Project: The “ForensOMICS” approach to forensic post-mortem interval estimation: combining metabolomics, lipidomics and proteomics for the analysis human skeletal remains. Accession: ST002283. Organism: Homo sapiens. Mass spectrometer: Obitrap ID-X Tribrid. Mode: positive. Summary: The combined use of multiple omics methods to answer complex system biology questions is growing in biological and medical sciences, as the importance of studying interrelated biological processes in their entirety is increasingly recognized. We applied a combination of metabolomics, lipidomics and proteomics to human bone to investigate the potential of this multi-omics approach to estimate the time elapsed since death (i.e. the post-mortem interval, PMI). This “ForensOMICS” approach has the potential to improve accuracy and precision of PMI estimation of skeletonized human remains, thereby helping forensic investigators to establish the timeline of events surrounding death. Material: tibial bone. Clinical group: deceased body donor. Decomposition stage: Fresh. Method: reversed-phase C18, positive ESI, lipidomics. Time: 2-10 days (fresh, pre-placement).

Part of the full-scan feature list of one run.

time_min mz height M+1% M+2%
2.42 801.0631 3.3e5 - -
2.43 528.3208 2.9e5 - -
2.44 539.0503 1.1e6 - -
2.44 800.5613 1.1e6 - -
2.44 525.0435 4.7e5 - -
2.44 899.1041 4.1e5 - -
2.44 527.3177 4.1e5 - -
2.44 963.7385 3.4e5 - -
2.44 490.3854 3.2e5 51 -
2.44 627.4371 2.9e5 - -
2.45 539.7187 4.8e5 - -
2.48 402.3587 1.5e6 26 -
2.48 454.2938 1.1e6 31 -
2.48 509.6993 1.0e6 52 -
2.48 524.7090 1.0e6 - -
2.48 352.3217 7.9e5 35 -
2.48 854.5757 6.0e5 80 -
2.48 593.0892 3.7e5 - -
2.48 407.3378 2.7e5 - -
2.49 360.3633 5.4e5 23 -
2.49 1020.7764 5.1e5 44 -
2.49 832.5632 4.6e5 97 -
2.49 876.5885 4.3e5 84 -
2.49 808.5699 4.3e5 67 -
2.49 519.4062 3.7e5 70 -
2.49 650.4403 2.9e5 - -
2.51 428.3744 5.8e5 25 -
2.51 368.3536 4.7e5 - -
2.53 480.3096 1.1e6 34 -
2.53 548.4267 3.8e5 - -
2.55 810.5499 5.6e5 79 -
2.55 456.2310 4.4e5 29 -
2.56 448.3643 8.8e5 - -
2.57 420.3330 6.0e5 23 -
2.57 789.0385 4.1e5 59 -
2.57 380.3383 7.1e5 17 -
2.57 646.9710 7.1e5 - -
2.57 760.5788 4.3e5 35 -
2.58 363.3114 6.3e5 18 -
2.58 449.3676 2.8e5 - -
2.59 716.5526 4.9e5 - -
2.59 577.4477 3.2e5 59 -
2.60 506.3612 1.6e6 29 -
2.60 408.3694 8.6e5 - -
2.60 680.4741 7.0e5 75 -
2.60 504.3433 5.8e5 29 -
2.60 788.5371 4.9e5 - -
2.60 989.6787 3.5e5 75 -
2.60 710.4940 3.4e5 - -
2.60 695.1480 3.1e5 134 -
2.61 583.2083 1.4e6 50 25
2.61 556.3978 1.3e6 - -
2.61 554.1764 9.6e5 47 40
2.61 651.1222 8.9e5 132 -
2.61 665.7975 7.0e5 91 -
2.61 364.3429 6.2e5 - -
2.61 602.9448 4.9e5 - -
2.61 536.3716 4.4e5 37 -
2.61 480.3685 4.2e5 40 -
2.61 766.5239 4.0e5 107 -
2.61 698.5208 4.0e5 37 -
2.61 606.4683 3.5e5 - -
2.61 647.4724 3.2e5 - -
2.63 371.1024 1.1e6 27 -
2.64 1184.8455 1.0e6 76 33
2.64 519.3750 5.6e5 - -
2.64 744.5117 4.3e5 70 -
2.65 672.5267 7.3e5 40 -
2.65 945.6525 7.2e5 80 -
2.65 530.3586 5.2e5 33 -
2.65 523.3251 5.0e5 - -
2.65 967.6650 4.3e5 128 -
2.65 636.4468 8.6e5 116 -
2.65 635.4898 2.8e5 75 -
2.66 518.3696 1.3e6 - -
2.67 1140.8194 1.1e6 66 23
2.67 621.7711 1.1e6 94 -
2.67 923.6391 8.5e5 111 -
2.67 946.1536 6.5e5 - -
2.67 903.1312 3.4e5 - -
2.71 464.3145 8.9e5 29 -
2.71 494.3617 3.5e5 - -
2.72 607.0956 1.3e6 105 -
2.74 901.6258 1.6e6 75 -
2.74 1096.7933 1.5e6 63 24
2.74 584.4738 8.8e5 40 -
2.74 428.3745 5.9e5 36 -
2.74 554.4633 4.2e5 44 -
2.74 708.5418 3.1e5 - -
2.74 629.5032 2.7e5 - -
2.75 733.5514 4.1e5 42 -
2.75 497.4255 4.1e5 - -
2.75 568.4014 3.9e5 - -
2.75 1081.8023 3.4e5 - -
2.75 740.5525 3.0e5 - -
2.75 392.3381 2.9e5 - -
2.76 524.3247 4.5e5 - -
2.78 1047.7336 3.5e5 65 -
2.79 1080.7981 5.8e5 - -
2.79 608.3241 4.8e5 38 -
2.80 578.7482 4.3e5 - -
2.80 533.2801 3.0e5 45 -
2.81 354.3374 7.2e5 26 -
2.82 399.3956 5.3e5 28 -
2.82 358.3688 3.4e5 - -
2.82 427.3905 3.2e5 - -
2.83 524.3342 3.2e5 - -
2.84 703.5404 8.5e5 - -
2.84 502.4378 5.6e5 27 -
2.84 844.0864 5.2e5 - -
2.84 783.5639 4.1e5 - -
2.84 805.5748 3.4e5 104 -
2.84 510.0344 3.2e5 - -
2.84 453.3994 3.2e5 - -
2.84 612.5050 3.0e5 - -
2.84 849.6020 2.9e5 - -
2.84 400.3797 2.7e5 - -
2.85 469.3620 1.4e6 - -
2.85 539.0504 4.3e5 - -
2.85 627.4364 2.8e5 - -
2.87 771.5529 3.1e5 - -
2.88 519.0437 1.4e6 75 -
2.88 469.8637 6.7e5 38 -
2.88 510.4374 6.6e5 - -
2.89 504.3685 4.8e5 - -
2.89 447.3486 3.6e5 33 -
2.89 504.3073 3.2e5 29 -
2.91 761.5491 5.2e5 78 -
2.93 504.7028 3.7e5 47 -
2.93 712.5725 2.7e5 52 -
2.94 727.0264 1.6e6 - -
2.94 833.6397 1.2e6 - -
2.94 740.0391 4.9e5 - -
2.95 684.5410 2.9e5 - -
2.97 431.3854 1.7e6 26 6
2.97 717.5234 7.3e5 64 -
2.97 739.5375 4.9e5 44 -
2.97 385.3803 3.5e5 28 -
2.97 746.5266 2.7e5 52 -
2.98 656.2271 1.6e6 61 43
2.98 508.3770 1.3e6 31 -
2.98 371.1025 5.1e5 25 -
2.98 727.5271 4.9e5 - -
2.98 598.4899 3.3e5 33 -
2.98 436.4007 3.1e5 31 -
2.98 568.4790 2.9e5 - -
2.99 628.1954 1.4e6 61 41
2.99 682.9998 1.4e6 - -
2.99 554.4420 4.3e5 38 -
3.01 695.5111 5.5e5 72 -
3.01 790.5559 4.5e5 - -
3.03 538.3876 4.8e5 - -
3.04 673.4971 6.9e5 70 -
3.04 367.3330 4.5e5 - -
3.07 744.5840 1.6e6 45 -
3.07 661.4881 3.8e5 - -
3.07 536.4069 3.8e5 - -
3.09 651.4849 5.4e5 62 -
3.12 698.5211 3.3e5 - -
3.12 882.6661 2.8e5 - -
3.13 700.5583 1.2e6 43 -
3.13 658.4757 4.0e5 - -
3.13 710.5572 3.0e5 - -
3.14 629.4709 5.6e5 47 -
3.14 519.3740 3.9e5 - -
3.14 531.3878 3.8e5 - -
3.14 443.3370 3.4e5 - -
3.14 518.4063 3.0e5 51 -
3.16 523.3618 3.1e5 - -
3.17 546.4374 5.0e5 - -
3.19 656.5319 1.0e6 42 -
3.19 452.5202 9.6e5 - -
3.19 544.4216 5.2e5 - -
3.19 607.4589 4.3e5 67 -
3.23 1126.8303 8.6e5 37 -
3.23 453.5235 3.6e5 - -
3.23 724.5367 3.6e5 - -
3.23 1054.7740 3.3e5 - -
3.23 888.1122 2.8e5 - -
3.25 572.4544 5.5e5 - -
3.25 585.4433 5.5e5 42 -
3.25 399.3091 4.1e5 - -
3.25 854.6343 4.0e5 - -
3.25 573.4566 4.0e5 - -
3.25 712.5728 4.0e5 - -
3.25 516.4267 3.2e5 - -
3.25 668.5469 3.2e5 - -
3.25 700.5347 3.2e5 - -
3.25 423.3886 3.2e5 - -
3.25 717.5557 2.9e5 - -
3.27 391.3432 1.3e6 25 -
3.27 612.5054 1.2e6 38 -
3.27 487.3616 8.6e5 - -
3.27 443.3361 7.8e5 25 -
3.27 531.3877 7.3e5 - -
3.27 575.4140 6.5e5 - -
3.27 619.4404 6.2e5 - -
3.27 1085.7546 5.9e5 76 -
3.27 1008.7387 5.4e5 83 -
3.27 473.3461 5.1e5 - -
3.27 461.3641 4.8e5 - -
3.27 1052.7658 4.8e5 - -
3.27 561.3981 4.1e5 - -
3.27 1129.7797 3.5e5 - -
3.27 617.4612 3.5e5 - -
3.27 640.5370 3.2e5 54 -
3.27 864.6234 3.1e5 - -
3.27 822.5734 3.0e5 - -
3.27 923.6381 2.9e5 - -
3.27 488.3944 2.8e5 - -
3.28 517.3724 3.4e5 - -
3.30 665.4974 1.4e6 38 -
3.30 693.4558 1.3e6 32 -
3.30 688.4995 9.8e5 - -
3.30 665.4620 7.8e5 61 -
3.30 878.6406 6.5e5 - -
3.30 707.5064 5.4e5 - -
3.30 550.9214 5.2e5 - -
3.30 660.5423 4.7e5 37 -
3.30 429.3197 3.8e5 - -
3.30 519.3666 3.3e5 - -
3.30 1010.7475 3.3e5 50 -
3.30 687.4812 3.2e5 - -
3.30 538.4687 3.1e5 - -
3.30 663.4808 2.9e5 - -
3.30 671.4883 2.7e5 - -
3.31 716.5305 1.1e6 47 -
3.31 552.4031 6.9e5 - -
3.31 492.3643 3.5e5 - -
3.31 549.0631 3.3e5 - -
3.31 411.3094 3.2e5 - -
3.33 714.5884 9.4e5 46 -
3.34 408.3695 9.2e5 - -
3.34 686.5572 7.2e5 - -
3.34 503.3719 6.9e5 29 -
3.34 778.5484 5.5e5 - -
3.34 688.5724 5.2e5 - -
3.34 482.3699 4.8e5 - -
3.34 368.3172 4.7e5 - -
3.34 742.5476 4.3e5 - -
3.34 469.3618 4.2e5 - -
3.34 578.4159 3.7e5 - -
3.34 542.4426 3.7e5 49 -
3.34 524.7094 3.6e5 - -
3.34 470.3516 3.6e5 56 -
3.34 666.5315 2.7e5 - -
3.37 714.5518 4.0e5 - -
3.37 448.3386 3.2e5 - -
3.38 568.4792 6.9e5 46 -
3.38 694.5622 5.1e5 43 -
3.38 507.3670 4.4e5 - -
3.38 541.4169 4.0e5 - -
3.38 466.3749 3.7e5 - -
3.38 432.2815 3.7e5 - -
3.38 714.5155 3.3e5 71 -
3.38 800.5614 3.0e5 - -
3.38 476.3077 3.0e5 - -
3.38 379.3199 3.0e5 - -
3.39 530.4424 1.3e6 40 -
3.39 463.3795 6.9e5 - -
3.39 502.4114 5.0e5 29 -
3.39 539.0503 4.7e5 - -
3.39 708.5420 4.5e5 - -
3.39 480.3906 4.4e5 - -
3.39 402.3953 4.2e5 - -
3.39 865.5961 3.9e5 - -
3.39 622.1055 3.9e5 - -
3.39 596.5105 3.8e5 - -
3.39 467.4145 3.1e5 - -
3.39 552.4269 3.1e5 - -
3.44 687.5605 3.6e5 - -
3.45 533.3828 5.7e5 - -
3.45 524.4532 5.5e5 28 -
3.45 528.4273 5.0e5 - -
3.46 556.4586 1.3e6 42 7
3.46 686.5196 2.8e5 47 -
3.47 534.3874 3.3e5 - -
3.51 461.8663 3.3e5 - -
3.52 705.2133 3.3e5 45 -
3.53 733.2450 2.8e5 - -
3.55 702.2146 1.6e6 70 47
3.55 445.1211 4.4e5 30 -
3.56 730.2459 1.4e6 71 57
3.56 466.4112 1.2e6 - -
3.56 422.3853 1.1e6 - -
3.56 378.3592 1.0e6 - -
3.56 703.5415 8.9e5 30 -
3.56 539.3846 8.0e5 - -
3.56 510.4375 7.9e5 38 -
3.56 461.3645 7.8e5 15 -
3.56 592.4205 6.5e5 - -
3.56 774.5636 6.2e5 - -
3.56 480.4271 6.2e5 43 -
3.56 858.6031 5.8e5 - -
3.56 901.6259 5.7e5 - -
3.56 830.6347 5.7e5 39 -
3.56 524.3746 5.5e5 - -
3.56 645.4989 5.5e5 - -
3.56 836.5892 5.5e5 - -
3.56 716.5533 4.8e5 - -
3.56 508.4582 4.8e5 - -
3.56 513.8898 4.7e5 - -
3.56 689.5256 4.6e5 - -
3.56 887.6118 4.5e5 27 -
3.56 497.4250 4.5e5 - -
3.56 651.1221 4.4e5 - -
3.56 583.0764 4.3e5 - -
3.56 793.0651 4.1e5 - -
3.56 660.9871 4.0e5 - -
3.56 554.4266 3.9e5 - -
3.56 436.3644 3.8e5 - -
3.56 864.6241 3.7e5 - -
3.56 519.0435 3.7e5 - -
3.56 690.5298 3.7e5 - -
3.56 409.3731 3.5e5 - -
3.56 558.4188 3.3e5 - -
3.56 642.4792 3.0e5 - -
3.56 804.5678 2.9e5 - -
3.56 452.2876 2.9e5 - -
3.56 757.0371 2.8e5 - -
3.56 965.7171 2.7e5 - -
3.60 700.5363 8.8e5 46 -
3.60 856.6507 4.6e5 - -
3.60 884.6701 4.2e5 54 -
3.64 672.5031 4.6e5 - -
3.66 568.7353 3.5e5 - -
3.73 392.3747 2.7e5 - -
3.74 391.2857 1.6e6 23 -
3.74 694.5624 1.6e6 53 -
3.74 934.6407 1.3e6 62 22
3.74 834.6152 8.5e5 27 -
3.74 375.3482 8.4e5 22 -
3.74 668.5465 8.2e5 50 -
3.74 726.5533 8.1e5 48 21
3.74 840.6431 7.5e5 59 -
3.74 821.5706 6.8e5 96 -
3.74 413.2676 6.4e5 30 -
3.74 420.4060 6.0e5 34 -
3.74 1124.8246 5.2e5 58 -
3.74 876.6613 4.9e5 - -
3.74 901.6261 4.8e5 - -
3.74 710.5579 4.6e5 44 -
3.74 1037.7739 4.4e5 - -
3.74 1052.7669 4.2e5 52 -
3.74 756.5351 4.0e5 - -
3.74 554.4634 3.8e5 - -
3.74 658.4758 3.5e5 - -
3.74 620.4398 3.2e5 - -
3.74 464.3748 3.2e5 - -
3.74 497.4255 3.1e5 - -
3.74 479.3743 3.0e5 - -
3.74 946.1539 2.9e5 - -
3.74 922.6669 2.9e5 - -
3.74 541.4514 2.9e5 - -
3.74 1081.8030 2.8e5 - -
3.74 923.6380 2.7e5 - -
3.74 552.4842 2.7e5 - -
3.74 395.3639 2.7e5 - -
3.75 939.5966 6.3e5 57 -
3.75 698.5209 5.0e5 47 -
3.75 882.6666 3.8e5 - -
3.75 775.5682 3.0e5 - -
3.77 818.5877 3.2e5 - -
3.77 777.5756 3.0e5 57 -
3.77 564.4392 2.8e5 - -
3.78 703.4764 2.8e5 - -
3.81 774.5636 4.3e5 - -
3.81 663.4650 4.0e5 - -
3.82 416.3747 1.4e6 27 -
3.82 440.3273 1.1e6 29 20
3.82 531.3876 6.3e5 49 -
3.82 393.2989 5.7e5 28 -
3.82 731.5445 4.8e5 - -
3.82 517.3720 4.2e5 28 -
3.82 691.5119 3.7e5 37 -
3.82 726.5888 3.7e5 - -
3.82 488.3626 3.4e5 - -
3.82 796.5472 3.2e5 60 -
3.82 385.2941 3.2e5 - -
3.82 859.5906 3.1e5 61 -
3.82 817.5795 3.1e5 - -
3.82 643.4542 3.0e5 43 -
3.82 751.5190 2.8e5 - -
3.83 666.5313 1.4e6 47 -
3.83 443.3356 9.3e5 32 -
3.83 418.3458 8.1e5 21 31
3.83 669.4713 7.6e5 - -
3.83 399.3093 6.9e5 - -
3.83 575.4136 6.8e5 - -
3.83 820.5992 5.6e5 35 -
3.83 733.5488 5.2e5 50 -
3.83 836.5895 4.9e5 - -
3.83 977.7274 4.7e5 53 -
3.83 814.6399 4.5e5 - -
3.83 843.5885 4.4e5 - -
3.83 861.6057 4.4e5 - -
3.83 647.4867 4.3e5 43 -
3.83 854.6346 4.2e5 47 -
3.83 1019.7385 3.8e5 - -
3.83 997.6958 3.6e5 51 -
